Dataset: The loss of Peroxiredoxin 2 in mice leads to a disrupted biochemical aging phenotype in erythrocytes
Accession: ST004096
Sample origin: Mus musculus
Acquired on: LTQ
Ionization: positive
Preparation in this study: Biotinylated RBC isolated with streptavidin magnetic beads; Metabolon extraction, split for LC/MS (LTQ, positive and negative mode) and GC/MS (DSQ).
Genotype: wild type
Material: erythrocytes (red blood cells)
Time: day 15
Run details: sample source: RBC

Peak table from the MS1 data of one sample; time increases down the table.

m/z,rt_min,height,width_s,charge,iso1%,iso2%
829.6,5.55,5.2e4,4,-,-,-
512.4,5.55,4.3e4,2,1,41,-
837.6,5.55,4.2e4,4,-,-,-
407.5,5.55,4.0e4,3,-,-,-
517.4,5.55,3.7e4,3,-,-,-
822.5,5.55,3.6e4,3,-,-,-
379.6,5.55,3.5e4,4,-,-,-
802.5,5.55,3.4e4,5,-,-,-
378.3,5.55,3.1e4,3,-,-,-
374.2,5.55,3.1e4,4,-,-,-
450.6,5.55,3.0e4,2,-,-,-
451.9,5.55,2.2e4,4,-,-,-
540.2,5.55,1.8e4,4,-,-,-
586.1,5.55,1.5e4,4,-,-,-
411.7,5.55,7.7e4,5,-,-,-
518.3,5.55,6.1e4,2,-,-,-
468.3,5.55,5.8e4,2,-,-,-
752.3,5.55,5.2e4,5,-,-,-
210.2,5.55,3.9e4,30,-,-,-
473.4,5.55,3.8e4,3,-,-,-
762.7,5.55,2.1e4,3,-,-,-
188.2,5.55,2.1e4,4,-,-,-
494.3,5.55,2.1e4,4,-,-,-
372.4,5.55,2.0e4,6,-,-,-
860.9,5.55,1.7e4,4,-,-,-
852.9,5.55,1.7e4,3,-,-,-
424.2,5.56,6.9e4,2,-,-,-
385.3,5.56,6.1e4,2,-,-,-
341.2,5.56,6.0e4,3,1,28,-
665.5,5.56,5.6e4,3,-,-,-
668.2,5.56,3.4e4,2,-,-,-
131.2,5.56,1.4e4,8,-,-,-
293.2,5.56,3.8e4,2,-,-,-
486.2,5.56,3.3e4,3,-,-,-
690.4,5.56,1.7e4,3,-,-,-
134.2,5.56,1.4e4,8,-,-,-
622.4,5.56,1.3e4,2,-,-,-
886.8,5.56,1.1e4,2,-,-,-
221.0,5.56,9.8e3,4,-,-,-
116.2,5.56,9.5e3,14,-,-,-
425.3,5.57,6.1e4,2,-,-,-
667.5,5.57,2.5e4,2,-,-,-
446.6,5.57,2.4e4,2,-,-,-
558.3,5.57,2.4e4,3,1,56,-
261.2,5.57,1.9e4,3,-,-,-
872.8,5.57,1.7e4,2,-,-,-
421.0,5.57,1.4e4,4,-,-,-
310.2,5.57,1.1e4,4,-,-,-
146.1,5.57,1.1e4,4,-,-,-
864.5,5.58,2.5e4,12,-,-,-
451.1,5.58,2.1e4,6,-,-,-
701.5,5.58,1.8e4,2,-,-,-
904.4,5.58,1.7e4,3,-,-,-
839.3,5.58,1.6e4,5,-,-,-
193.2,5.58,1.6e4,5,-,-,-
284.3,5.58,1.5e4,5,-,-,-
254.2,5.58,1.2e4,4,-,-,-
793.4,5.58,4.1e4,6,-,-,-
332.0,5.58,2.6e4,2,-,-,-
697.0,5.58,2.4e4,3,-,-,-
661.3,5.58,1.2e4,4,-,-,-
908.5,5.58,1.0e4,4,-,-,-
660.3,5.58,1.0e4,9,-,-,-
657.4,5.58,9.2e3,3,-,-,-
696.3,5.59,2.0e4,6,-,-,-
747.5,5.59,2.0e4,6,-,-,-
606.4,5.59,1.5e4,8,-,-,-
797.9,5.59,1.5e4,3,-,-,-
154.2,5.59,9.3e3,4,-,-,-
694.5,5.60,6.6e4,3,1,24,-
728.5,5.60,3.9e4,5,1,54,-
826.1,5.60,3.2e4,3,-,-,-
299.2,5.60,2.2e4,1,-,-,-
160.3,5.60,2.0e4,2,-,-,-
697.5,5.60,1.8e4,4,-,-,-
741.5,5.60,1.6e4,3,-,-,-
685.0,5.60,1.3e4,3,-,-,-
253.3,5.60,1.0e4,7,-,-,-
373.4,5.60,1.0e4,3,-,-,-
845.8,5.60,1.9e4,4,-,-,-
824.0,5.60,1.9e4,4,-,-,-
529.3,5.60,1.8e4,4,-,-,-
277.3,5.60,1.2e4,9,-,-,-
238.1,5.60,1.2e4,3,-,-,-
350.5,5.60,1.1e4,3,-,-,-
821.4,5.61,2.3e4,5,-,-,-
509.7,5.61,1.4e4,8,-,-,-
494.2,5.61,1.4e4,2,-,-,-
662.3,5.62,2.4e4,2,-,-,-
192.1,5.62,1.6e4,9,-,-,-
823.2,5.62,1.5e4,3,-,-,-
838.5,5.62,1.4e4,2,-,-,-
137.2,5.62,1.3e4,6,-,-,-
266.2,5.62,1.3e4,5,-,-,-
294.1,5.62,1.2e4,5,-,-,-
226.2,5.62,1.2e4,11,-,-,-
723.3,5.62,7.6e4,2,-,-,-
404.1,5.62,4.4e4,2,1,44,-
801.7,5.62,3.9e4,9,-,-,-
786.5,5.62,3.4e4,2,-,-,-
